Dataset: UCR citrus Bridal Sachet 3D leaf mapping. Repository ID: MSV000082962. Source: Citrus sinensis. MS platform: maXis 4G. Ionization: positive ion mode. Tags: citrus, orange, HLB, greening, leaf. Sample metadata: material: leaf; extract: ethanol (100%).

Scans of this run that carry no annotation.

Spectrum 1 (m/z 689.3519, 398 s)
> 689.350/100
> 465.215/7
> 686.356/5
> 353.153/5
> 524.371/5
> 583.950/5
> 518.453/5
> 543.358/5
> 631.366/4
> 110.109/4
> 145.098/4
> 245.069/4
> 294.911/4
> 488.309/4
> 569.936/3
> 647.138/3
> 620.629/3
> 236.133/3
> 525.379/3
> 526.494/3
> 572.225/3
> 618.087/3
> 647.054/3
> 207.136/3
> 133.086/3
> 283.127/3
> 443.211/3
> 466.220/3
> 489.320/3
> 527.311/3
> 591.096/3
> 282.184/3
> 347.266/3
> 433.171/3
> 647.446/3
> 223.062/2

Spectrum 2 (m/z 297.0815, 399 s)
> 266.999/100
> 291.888/47
> 283.021/40
> 201.861/33
> 205.125/33
> 295.184/33
> 203.845/32
> 223.129/28
> 245.147/28
> 135.107/26
> 225.042/26
> 285.031/26
> 234.134/25
> 267.998/25
> 186.138/24
> 259.246/24
> 278.235/22
> 194.996/21
> 227.004/20
> 266.968/19
> 202.960/15
> 282.053/15
> 273.132/13

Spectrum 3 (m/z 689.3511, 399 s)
> 689.352/100
> 465.203/18
> 246.936/8
> 353.045/8
> 543.193/8
> 637.290/7
> 593.308/7
> 415.073/6
> 494.968/6
> 529.361/6
> 621.061/6
> 111.079/6
> 257.197/6
> 259.102/5
> 469.098/5
> 615.933/5
> 489.300/5
> 225.011/5
> 266.165/5
> 268.963/5
> 425.304/5
> 262.957/5
> 261.104/4
> 266.865/4
> 211.841/4
> 119.085/4
> 466.210/4
> 617.237/4
> 635.009/4
> 178.112/4
> 277.219/4
> 472.690/4
> 609.054/4
> 257.071/4
> 333.157/4
> 347.046/4

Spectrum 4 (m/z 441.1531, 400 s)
> 344.086/100
> 343.081/83
> 330.072/22
> 336.933/13
> 345.097/13
> 329.065/11
> 153.011/11
> 165.088/10
> 193.102/10
> 279.956/10
> 292.991/10
> 311.046/10
> 315.186/9
> 439.203/9
> 267.089/9
> 258.904/8
> 272.063/8
> 398.833/8
> 130.041/8
> 251.157/8
> 304.960/8
> 315.082/8
> 326.037/7
> 346.086/7
> 285.158/7
> 308.922/7
> 372.065/7
> 425.403/7
> 281.921/6
> 294.077/6
> 345.064/6
> 383.152/6
> 404.117/6
> 326.070/6
> 335.094/5
> 353.033/5

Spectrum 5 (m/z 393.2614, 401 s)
> 393.256/100
> 155.969/10
> 216.022/9
> 142.025/8
> 312.011/8
> 375.216/8
> 359.690/7
> 277.043/6
> 333.134/6
> 366.845/6
> 189.181/6
> 205.084/5
> 342.335/5
> 355.867/5
> 278.082/5
> 296.982/5
> 391.198/5
> 289.101/4
> 333.187/4
> 346.893/3

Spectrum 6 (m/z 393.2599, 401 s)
> 393.261/100
> 190.951/11
> 341.019/9
> 311.147/9
> 391.138/9
> 115.017/8
> 80.947/8
> 365.169/7
> 193.151/7
> 188.952/6
> 353.158/6
> 361.083/6
> 377.056/6
> 382.199/6
> 305.014/6
> 200.053/6
> 232.136/6
> 303.163/6
> 337.170/6
> 349.831/6
> 206.091/5
> 345.115/5
> 391.204/5
> 248.947/5
> 331.924/5
> 357.285/5
> 193.180/5
> 249.910/5
> 381.050/5
> 280.906/4
> 291.157/4
> 390.952/4
> 237.011/4
> 314.179/3
> 379.307/3

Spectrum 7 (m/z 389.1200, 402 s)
> 389.124/100
> 331.088/41
> 387.271/26
> 374.094/18
> 378.875/18
> 191.108/16
> 269.941/14
> 314.824/14
> 286.100/14
> 332.078/14
> 168.056/13
> 366.074/13
> 206.123/13
> 273.192/13
> 358.095/12
> 335.989/12
> 387.237/11
> 351.005/10
> 371.062/10
> 163.035/10
> 359.069/10
> 173.952/9
> 326.931/9
> 217.061/8
> 314.073/8
> 342.068/8
> 125.093/8
> 177.051/8
> 351.081/8
> 367.176/7
> 387.431/7
> 261.195/7
> 300.897/7
> 384.171/7
> 273.043/6
> 383.137/6

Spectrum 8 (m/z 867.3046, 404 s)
> 403.135/100
> 373.092/17
> 404.144/12
> 865.434/10
> 541.324/9
> 447.155/9
> 636.922/9
> 405.143/8
> 293.064/8
> 388.115/8
> 241.071/7
> 432.013/7
> 609.385/7
> 656.301/7
> 330.027/6
> 448.158/6
> 257.095/6
> 359.107/6
> 407.302/6
> 705.354/6
> 727.576/6
> 259.062/6
> 470.393/6
> 492.302/6
> 778.152/6
> 274.138/5
> 435.369/5
> 809.031/5
> 192.981/5
> 257.187/5
> 273.187/5
> 297.093/5
> 473.250/5
> 540.375/5
> 281.944/5
> 227.115/4

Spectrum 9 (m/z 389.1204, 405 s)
> 389.116/100
> 344.680/21
> 149.058/20
> 175.120/20
> 275.208/20
> 349.174/17
> 243.022/15
> 127.079/13
> 241.161/13
> 285.095/13
> 165.054/13
> 207.034/13
> 135.039/12
> 149.027/12
> 352.433/12
> 331.083/12
> 341.054/12
> 173.135/10
> 351.253/10
> 306.959/10
> 371.210/10
> 148.117/9
> 214.964/9
> 312.906/9
> 277.750/9
> 284.894/9
> 316.033/9
> 359.183/9
> 289.087/8
> 356.084/8
> 367.168/8
> 375.115/7
> 233.185/7
> 285.761/7
> 303.113/7
> 285.804/6

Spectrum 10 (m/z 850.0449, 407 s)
> 807.999/100
> 808.993/26
> 850.056/24
> 847.497/14
> 846.522/13
> 675.989/10
> 348.971/10
> 847.453/9
> 177.136/9
> 561.975/9
> 616.694/9
> 523.964/9
> 145.092/8
> 339.033/8
> 359.987/8
> 174.054/8
> 535.283/8
> 223.933/7
> 570.141/7
> 507.222/7
> 847.569/7
> 217.904/7
> 131.079/7
> 249.901/7
> 299.926/7
> 476.230/6
> 476.746/6
> 810.015/6
> 80.948/6
> 138.049/6
> 227.925/6
> 247.202/6
> 398.099/6
> 541.125/6
> 735.495/6
> 283.151/6

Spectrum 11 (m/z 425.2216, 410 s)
> 333.171/100
> 351.183/89
> 425.218/21
> 334.180/17
> 177.118/14
> 423.199/13
> 369.198/12
> 173.077/11
> 365.135/11
> 353.192/10
> 89.052/9
> 147.075/9
> 130.047/9
> 166.990/9
> 235.987/9
> 339.182/9
> 409.212/9
> 218.064/9
> 93.071/8
> 423.250/8
> 305.152/7
> 350.173/7
> 332.138/7
> 339.021/7
> 261.127/7
> 360.250/7
> 354.181/4

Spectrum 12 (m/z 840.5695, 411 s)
> 840.560/100
> 133.085/49
> 89.060/23
> 585.399/19
> 823.552/19
> 283.179/15
> 838.507/15
> 388.807/13
> 147.090/11
> 412.311/11
> 553.424/11
> 824.550/10
> 656.770/10
> 270.015/10
> 353.982/10
> 381.991/10
> 452.072/10
> 504.982/10
> 630.423/10
> 802.409/10
> 544.359/9
> 703.111/9
> 131.071/9
> 337.274/9
> 177.116/8
> 331.172/8
> 375.023/8
> 435.946/8
> 465.253/8
> 376.947/8
> 387.983/8
> 463.271/8
> 604.678/8
> 772.135/8
> 836.437/8
> 216.913/7

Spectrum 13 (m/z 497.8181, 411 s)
> 133.084/100
> 89.059/79
> 221.135/49
> 177.116/36
> 87.042/28
> 337.739/24
> 254.143/22
> 315.720/20
> 252.166/19
> 323.723/19
> 300.230/18
> 495.254/18
> 255.150/18
> 422.754/18
> 489.303/18
> 305.149/17
> 327.197/17
> 86.036/17
> 495.311/17
> 367.759/16
> 173.102/15
> 396.669/15
> 304.188/14
> 346.990/14
> 489.760/14
> 219.161/13
> 232.125/13
> 294.941/13
> 370.245/13
> 466.132/13
> 210.114/13
> 278.092/13
> 326.704/13
> 337.216/13
> 392.241/13
> 293.138/12

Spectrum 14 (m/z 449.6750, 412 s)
> 449.676/100
> 130.050/45
> 84.042/17
> 434.296/17
> 131.049/12
> 252.112/12
> 289.042/11
> 434.252/11
> 177.033/11
> 395.113/10
> 409.167/10
> 243.042/10
> 328.183/10
> 262.115/9
> 388.145/9
> 447.482/9
> 411.180/9
> 146.066/8
> 195.027/8
> 266.123/8
> 283.181/8
> 312.115/8
> 445.290/8
> 219.117/8
> 255.127/8
> 277.216/8
> 290.162/7
> 389.033/7
> 442.161/7
> 179.066/7
> 315.224/7
> 324.184/7
> 371.216/7
> 102.060/7
> 161.010/7
> 227.159/7

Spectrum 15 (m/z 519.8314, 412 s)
> 133.086/100
> 210.113/67
> 221.134/51
> 348.731/44
> 177.111/43
> 511.318/42
> 519.834/42
> 276.156/39
> 199.123/38
> 87.044/35
> 508.844/33
> 89.057/33
> 239.148/31
> 305.149/30
> 166.091/28
> 295.675/28
> 498.991/27
> 232.128/27
> 511.832/25
> 415.252/24
> 175.098/24
> 481.259/24
> 507.498/22
> 134.082/21
> 144.077/20
> 243.153/20
> 254.145/20
> 500.322/20
> 174.132/18
> 404.481/18
> 500.691/18
> 371.241/17
> 389.239/17
> 189.038/17
> 148.087/16
> 188.103/16

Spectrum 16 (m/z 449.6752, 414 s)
> 449.678/100
> 130.051/47
> 84.043/21
> 412.156/18
> 329.146/18
> 418.181/17
> 412.658/16
> 441.155/15
> 245.053/12
> 334.813/12
> 257.078/12
> 403.161/12
> 76.041/11
> 88.022/11
> 131.052/11
> 209.009/11
> 236.096/11
> 352.180/11
> 221.963/10
> 227.772/10
> 321.079/10
> 324.149/10
> 366.120/10
> 286.133/10
> 377.250/10
> 382.145/10
> 199.123/9
> 327.985/9
> 433.668/9
> 442.894/9
> 256.173/9
> 273.126/9
> 386.141/9

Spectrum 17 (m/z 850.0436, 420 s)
> 808.003/100
> 808.981/21
> 245.928/17
> 846.517/17
> 809.029/14
> 523.962/12
> 741.075/12
> 847.528/11
> 175.988/11
> 250.938/11
> 246.933/10
> 386.990/10
> 431.950/10
> 173.144/10
> 236.956/10
> 451.945/10
> 524.961/10
> 666.632/10
> 845.550/10
> 688.397/9
> 223.952/9
> 543.348/9
> 671.449/9
> 693.981/9
> 258.959/9
> 609.390/8
> 254.967/8
> 299.918/8
> 411.944/8
> 536.824/8
> 757.377/8
> 808.102/8
> 173.079/7
> 263.938/7
> 300.047/7
> 706.710/7

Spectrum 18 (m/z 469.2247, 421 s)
> 460.225/100
> 460.723/54
> 287.120/16
> 110.101/14
> 308.128/13
> 325.169/13
> 277.194/11
> 302.125/11
> 469.227/11
> 79.049/11
> 322.120/11
> 431.211/11
> 438.832/11
> 463.189/11
> 443.222/10
> 359.202/9
> 406.904/9
> 423.037/9
> 427.704/9
> 457.045/9
> 415.018/9
> 283.059/9
> 314.116/8
> 300.088/8
> 411.236/8
> 133.080/8
> 187.016/8
> 254.137/8
> 388.023/8
> 433.272/8
> 435.284/8
> 461.219/8
> 466.286/8
> 299.109/7
> 451.226/7
> 466.152/7

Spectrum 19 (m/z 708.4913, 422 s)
> 708.493/100
> 121.064/16
> 133.083/15
> 277.213/14
> 692.482/14
> 275.021/13
> 640.017/13
> 548.308/13
> 706.128/13
> 641.369/12
> 705.919/12
> 194.015/11
> 543.365/11
> 579.971/11
> 113.061/10
> 148.044/10
> 288.916/10
> 469.299/10
> 625.379/10
> 691.476/10
> 243.121/10
> 258.923/9
> 309.197/9
> 317.859/9
> 226.980/9
> 472.736/9
> 528.378/9
> 640.635/9
> 646.084/9
> 235.144/8
> 401.238/8
> 566.977/8
> 664.100/8
> 131.071/8
> 135.082/8
> 484.270/8

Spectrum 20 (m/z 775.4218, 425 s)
> 775.427/100
> 693.983/18
> 121.063/14
> 247.130/13
> 563.364/12
> 575.377/12
> 410.224/11
> 736.018/11
> 759.255/11
> 482.976/10
> 537.234/10
> 241.992/10
> 579.197/10
> 207.016/10
> 508.158/10
> 230.930/9
> 290.040/9
> 478.281/9
> 771.374/9
> 773.465/9
> 613.349/9
> 678.687/9
> 285.002/9
> 551.288/9
> 525.216/8
> 177.044/8
> 327.038/8
> 371.109/8
> 196.121/8
> 417.233/8
> 465.229/8
> 478.156/8
> 545.398/8
> 558.839/8
> 610.633/8
> 695.607/8

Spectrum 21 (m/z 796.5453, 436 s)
> 796.556/100
> 233.192/25
> 792.404/15
> 265.164/13
> 372.215/13
> 375.205/13
> 531.038/12
> 115.051/12
> 779.519/12
> 617.172/12
> 659.765/12
> 275.195/11
> 420.867/11
> 501.218/10
> 568.294/10
> 706.089/10
> 121.048/10
> 437.075/10
> 661.707/10
> 794.456/10
> 90.064/9
> 242.151/9
> 512.382/9
> 513.269/9
> 147.076/9
> 259.211/9
> 793.570/9
> 618.780/9
> 243.082/8
> 555.133/8
> 635.692/8
> 756.202/8
> 234.192/8
> 341.196/8
> 420.806/8
> 564.134/8

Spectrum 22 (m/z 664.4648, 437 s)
> 664.459/100
> 662.418/15
> 259.193/15
> 147.080/14
> 619.297/13
> 103.056/11
> 648.446/11
> 163.111/10
> 647.470/10
> 483.578/10
> 576.150/10
> 233.181/9
> 135.088/9
> 275.242/9
> 515.515/9
> 637.270/9
> 655.240/8
> 553.237/8
> 89.060/8
> 149.008/8
> 177.124/8
> 590.228/8
> 643.955/8
> 647.430/8
> 415.309/7
> 662.372/7
> 327.020/7
> 619.931/7
> 548.120/7
> 549.008/7
> 621.725/7
> 661.347/7
> 119.094/6
> 506.487/6
> 544.150/6
> 181.041/6

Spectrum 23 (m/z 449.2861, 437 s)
> 449.292/100
> 105.066/8
> 227.968/8
> 403.121/8
> 318.864/8
> 372.071/8
> 354.867/7
> 447.117/7
> 211.098/6
> 221.142/6
> 121.063/6
> 354.928/6
> 260.869/6
> 293.060/5
> 219.087/5
> 172.953/5
> 316.065/5
> 333.252/5
> 351.858/5
> 392.749/5
> 431.134/4
> 340.864/4
> 447.254/4
> 381.084/4
> 330.848/3

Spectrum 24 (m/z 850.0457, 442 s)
> 808.002/100
> 846.530/33
> 809.011/29
> 502.881/14
> 239.142/12
> 845.529/11
> 847.520/10
> 507.329/9
> 552.191/9
> 133.106/9
> 676.993/9
> 429.150/8
> 637.951/8
> 691.416/8
> 255.913/8
> 531.980/8
> 179.090/7
> 317.938/7
> 319.934/7
> 345.086/7
> 577.741/7
> 847.393/7
> 807.586/7
> 214.119/7
> 563.974/7
> 566.986/7
> 576.406/7
> 164.922/6
> 236.955/6
> 249.036/6
> 507.269/6
> 606.026/6
> 843.338/6
> 563.943/6
> 808.309/6
> 277.227/6

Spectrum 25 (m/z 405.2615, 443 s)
> 405.265/100
> 366.094/11
> 360.711/10
> 205.974/9
> 271.170/9
> 345.155/9
> 178.011/9
> 305.152/8
> 241.040/8
> 187.135/8
> 89.061/7
> 231.141/7
> 167.034/7
> 172.014/7
> 375.073/6
> 335.855/6
> 351.104/6
> 209.073/6
> 261.016/6
> 157.080/5
> 286.956/5
> 396.810/4
> 395.983/4
> 399.813/4

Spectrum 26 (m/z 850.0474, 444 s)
> 808.007/100
> 809.003/22
> 516.806/15
> 675.988/12
> 847.540/12
> 345.188/10
> 564.944/10
> 641.651/10
> 440.000/9
> 543.961/9
> 787.066/9
> 787.995/9
> 173.990/9
> 810.025/9
> 131.063/8
> 345.114/8
> 744.716/8
> 461.233/8
> 177.059/8
> 436.949/7
> 557.337/7
> 623.313/7
> 846.545/7
> 135.087/7
> 228.954/7
> 245.935/7
> 454.940/7
> 163.099/7
> 305.087/7
> 480.233/7
> 757.575/7
> 263.945/6
> 277.057/6
> 642.430/6
> 212.914/6
> 392.915/6

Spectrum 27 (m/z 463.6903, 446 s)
> 463.686/100
> 130.045/30
> 335.256/21
> 84.044/19
> 383.161/15
> 452.139/13
> 177.032/12
> 426.684/10
> 84.060/10
> 252.067/10
> 256.936/10
> 243.034/9
> 383.656/9
> 251.090/9
> 447.678/9
> 419.101/9
> 324.107/8
> 456.196/8
> 121.063/8
> 433.669/8
> 146.977/7
> 186.075/7
> 304.946/7
> 95.084/7
> 287.105/7
> 435.170/7
> 336.264/7
> 461.750/7
> 110.033/6
> 266.098/6
> 347.659/6
> 396.858/6
> 374.102/6
> 396.675/6
> 409.155/6
> 455.189/6

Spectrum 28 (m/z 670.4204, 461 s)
> 670.422/100
> 667.466/4
> 435.219/3
> 315.182/3
> 666.474/3
> 183.101/2
> 347.176/2
> 287.144/2
> 597.319/2
> 668.459/2
> 419.215/2
> 331.174/2
> 163.029/2
> 611.357/2
> 572.521/1
> 667.418/1
> 210.057/1
> 235.202/1
> 610.978/1
> 199.088/1
> 215.092/1
> 668.267/1

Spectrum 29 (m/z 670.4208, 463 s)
> 670.420/100
> 331.173/4
> 667.475/4
> 243.117/4
> 273.123/3
> 435.223/3
> 597.329/3
> 668.470/3
> 622.234/3
> 102.069/2
> 622.285/2
> 259.116/2
> 271.151/2
> 139.074/2
> 621.247/2
> 121.058/2

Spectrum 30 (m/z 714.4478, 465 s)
> 714.448/100
> 463.245/5
> 435.223/4
> 141.054/3
> 199.094/3
> 257.141/3
> 155.062/3
> 711.497/3
> 235.198/3
> 188.069/3
> 710.526/3
> 712.521/2
> 183.091/2
> 276.121/2
> 712.389/2
> 172.065/2
> 287.142/2
> 135.114/2
> 331.172/2
> 479.249/2
> 508.874/2
> 529.171/2
> 647.431/2
> 694.480/2
> 710.493/2
> 464.265/2
> 668.713/2
> 711.411/2
> 423.267/2
> 260.939/2
> 301.128/2
> 317.165/2
> 207.094/1
> 391.451/1
> 587.103/1
> 610.211/1
